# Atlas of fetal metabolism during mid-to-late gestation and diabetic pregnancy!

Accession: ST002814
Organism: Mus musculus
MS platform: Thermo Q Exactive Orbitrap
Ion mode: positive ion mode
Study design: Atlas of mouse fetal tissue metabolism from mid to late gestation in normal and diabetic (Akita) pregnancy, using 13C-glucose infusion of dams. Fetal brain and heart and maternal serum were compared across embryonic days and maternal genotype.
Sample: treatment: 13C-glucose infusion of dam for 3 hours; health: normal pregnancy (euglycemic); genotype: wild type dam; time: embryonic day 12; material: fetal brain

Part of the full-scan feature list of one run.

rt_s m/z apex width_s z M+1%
1326 136.1044 4.6e3 72 - -
1329 164.0662 1.5e5 207 - -
1329 269.0032 1.2e4 166 - -
1329 274.9580 6.5e3 149 - -
1333 195.9764 1.8e4 148 - -
1333 162.0447 1.3e4 228 - -
1333 360.9006 5.6e3 132 - -
1333 260.9420 5.3e3 62 - -
1333 122.0961 5.2e3 24 - -
1336 119.0393 1.3e5 218 - -
1336 195.9821 3.6e4 163 - -
1336 139.0288 1.2e4 201 - -
1336 199.9792 9.5e3 156 - -
1336 174.0127 9.5e3 146 - -
1336 200.9312 9.3e3 135 - -
1336 155.9896 7.0e3 156 - -
1336 419.9130 6.7e3 107 - -
1336 125.0191 5.9e3 114 - -
1336 188.0237 5.9e3 90 - -
1336 186.0353 4.6e3 48 - -
1336 396.9094 3.7e3 24 - -
1340 121.0186 2.7e4 212 - -
1340 251.9769 1.9e4 176 - -
1340 274.9427 1.7e4 176 - -
1340 233.9666 1.5e4 170 - -
1340 156.0021 1.3e4 153 - -
1340 180.0859 7.3e3 156 - -
1340 239.1479 7.1e3 215 - -
1340 118.0054 6.5e3 153 - -
1340 189.1221 4.7e3 31 - -
1343 182.0229 5.7e4 215 - -
1343 135.0662 3.2e4 231 - -
1343 174.0002 2.8e4 160 - -
1343 212.0645 2.6e4 11 - -
1343 95.0397 1.3e4 170 - -
1343 219.9703 7.8e3 135 - -
1343 164.0910 7.4e3 222 - -
1343 116.0017 6.4e3 135 - -
1343 176.1274 4.5e3 38 - -
1343 199.0135 4.4e3 25 - -
1347 166.0455 9.6e4 215 - -
1347 173.0162 2.6e4 166 - -
1347 247.9818 1.8e4 153 - -
1347 275.0569 4.4e3 24 - -
1347 198.1482 4.2e3 41 - -
1347 415.9141 3.7e3 21 - -
1350 163.0322 2.0e4 169 - -
1350 282.9717 1.7e4 166 - -
1350 159.0071 8.2e3 177 - -
1350 281.9692 7.2e3 142 - -
1350 207.0722 4.7e3 31 - -
1353 219.9882 6.9e3 135 - -
1353 225.0192 6.3e3 125 - -
1353 100.0244 6.3e3 163 - -
1353 94.0652 4.1e3 24 - -
1353 218.1822 3.9e3 24 - -
1357 139.0173 1.3e5 190 - -
1357 141.0503 5.6e4 197 - -
1357 212.1025 4.9e4 224 - -
1357 120.9720 4.8e4 166 - -
1357 137.9833 4.3e4 163 - -
1357 97.9914 3.8e4 190 - -
1357 212.1773 3.1e4 41 - -
1357 212.0131 2.3e4 30 - -
1357 136.9493 2.0e4 160 - -
1357 197.0081 1.8e4 139 - -
1357 140.9965 1.6e4 201 - -
1357 239.9630 1.5e4 142 - -
1357 96.9574 1.5e4 156 - -
1357 188.9408 9.8e3 156 - -
1357 261.9446 8.2e3 153 - -
1357 220.9185 8.2e3 153 - -
1357 143.0297 7.7e3 198 - -
1357 260.9109 7.7e3 135 - -
1357 312.9988 7.6e3 139 - -
1357 240.9968 7.6e3 135 - -
1357 221.0224 6.5e3 69 - -
1357 304.9532 5.9e3 69 - -
1357 182.0282 5.4e3 52 - -
1360 186.9433 5.4e4 163 - -
1360 122.0060 5.1e4 166 - -
1360 202.9209 4.2e4 163 - -
1360 162.9284 3.7e4 163 - -
1360 274.0556 3.0e4 155 - -
1360 275.0896 2.9e4 148 1 14
1360 226.9354 2.3e4 163 - -
1360 290.0332 2.2e4 152 - -
1360 291.0671 2.0e4 156 - -
1360 212.0510 1.2e4 37 - -
1360 356.0042 1.2e4 128 - -
1360 124.0035 8.4e3 149 - -
1360 314.0477 7.6e3 149 - -
1360 198.0961 7.1e3 142 - -
1364 128.9531 9.2e4 183 - -
1364 212.0581 5.6e4 17 - -
1364 212.0739 3.2e4 30 - -
1364 212.1353 1.6e4 34 - -
1364 296.0499 1.4e4 75 - -
1364 234.9169 1.2e4 20 - -
1364 202.0677 9.6e3 156 - -
1367 212.0859 8.4e4 155 - -
1367 212.1259 7.4e4 24 - -
1367 212.0804 3.1e4 224 - -
1367 196.0797 2.4e4 210 - -
1367 212.1167 2.3e4 27 - -
1367 212.0774 1.9e4 96 - -
1367 173.1278 1.3e4 228 - -
1367 126.0522 1.3e4 27 - -
1367 146.1169 1.0e4 179 - -
1367 340.0394 9.2e3 34 - -
1370 351.9356 3.5e4 166 - -
1370 370.2317 2.6e4 26 - -
1370 346.9802 2.6e4 162 - -
1370 418.8910 2.0e4 166 - -
1370 378.8987 1.6e4 155 - -
1370 299.2566 1.3e4 26 - -
1370 452.3922 1.3e4 17 - -
1370 482.4024 1.2e4 17 - -
1370 268.1891 1.1e4 13 - -
1370 111.1167 9.8e3 72 - -
1370 135.0799 8.5e3 61 - -
1370 380.3350 7.9e3 20 - -
1370 188.0911 7.2e3 235 - -
1373 149.0228 1.9e5 23 1 8
1373 290.2675 1.6e5 23 1 16
1373 447.9124 1.3e5 17 - -
1373 432.2359 1.2e5 23 1 25
1373 430.8859 1.1e5 17 - -
1373 278.2101 1.0e5 20 1 24
1373 449.9095 1.0e5 17 - -
1373 432.8831 8.2e4 17 - -
1373 212.0609 7.8e4 58 - -
1373 445.9155 7.0e4 17 - -
1373 415.2093 6.7e4 20 1 35
1373 205.0851 6.4e4 23 - -
1373 212.1047 6.4e4 221 - -
1373 304.2467 6.1e4 26 1 13
1373 428.8891 5.4e4 17 - -
1373 256.0577 5.4e4 58 - -
1373 272.2571 5.2e4 20 - -
1373 295.2366 5.0e4 20 - -
1373 451.9064 4.4e4 17 - -
1373 315.2514 4.3e4 20 - -
1373 258.2415 4.2e4 20 - -
1373 332.2777 4.2e4 20 - -
1373 244.2258 3.6e4 20 - -
1373 258.2051 3.5e4 23 - -
1373 288.2518 3.2e4 20 - -
1373 353.2645 3.2e4 17 - -
1373 318.2987 3.1e4 20 - -
1373 211.1685 2.9e4 23 - -
1373 222.1479 2.8e4 17 - -
1373 423.2469 2.8e4 26 - -
1373 216.1949 2.4e4 20 - -
1373 374.9015 2.4e4 169 - -
1373 297.1582 2.2e4 30 - -
1373 316.2830 2.2e4 20 - -
1373 249.1842 2.0e4 20 - -
1373 394.3508 2.0e4 20 - -
1373 376.3400 2.0e4 20 - -
1373 313.1887 2.0e4 20 - -
1373 262.2365 1.9e4 20 - -
1373 255.2307 1.9e4 20 - -
1373 162.1118 1.8e4 26 - -
1373 438.3767 1.8e4 23 - -
1373 261.1583 1.8e4 30 - -
1373 306.2985 1.8e4 17 - -
1373 350.3247 1.8e4 20 - -
1373 335.1560 1.8e4 23 - -
1373 328.2002 1.7e4 20 - -
1373 246.1951 1.7e4 20 - -
1373 310.1996 1.7e4 20 - -
1373 166.0856 1.6e4 30 - -
1373 242.2102 1.6e4 20 - -
1373 545.9964 1.6e4 26 - -
1373 161.0954 1.6e4 23 - -
1373 193.1580 1.6e4 27 - -
1373 232.1896 1.6e4 23 - -
1373 240.1949 1.5e4 17 - -
1373 348.3090 1.5e4 13 - -
1373 201.1841 1.4e4 20 - -
1373 243.1365 1.4e4 33 - -
1373 230.2101 1.4e4 20 - -
1373 298.2727 1.3e4 13 - -
1373 287.2203 1.3e4 26 - -
1373 453.9026 1.2e4 20 - -
1373 241.2154 1.2e4 20 - -
1373 283.2616 1.2e4 17 - -
1373 316.1867 1.2e4 17 - -
1373 370.9803 1.2e4 44 - -
1373 209.1893 1.1e4 13 - -
1373 234.1844 1.1e4 23 - -
1373 251.1263 1.1e4 17 - -
1373 373.9430 1.0e4 34 - -
1373 175.1474 9.7e3 23 - -
1373 239.1272 8.9e3 13 - -
1373 320.3144 8.7e3 13 - -
1373 346.0300 8.7e3 13 - -
1373 399.2486 8.6e3 13 - -
1373 313.9816 8.3e3 37 - -
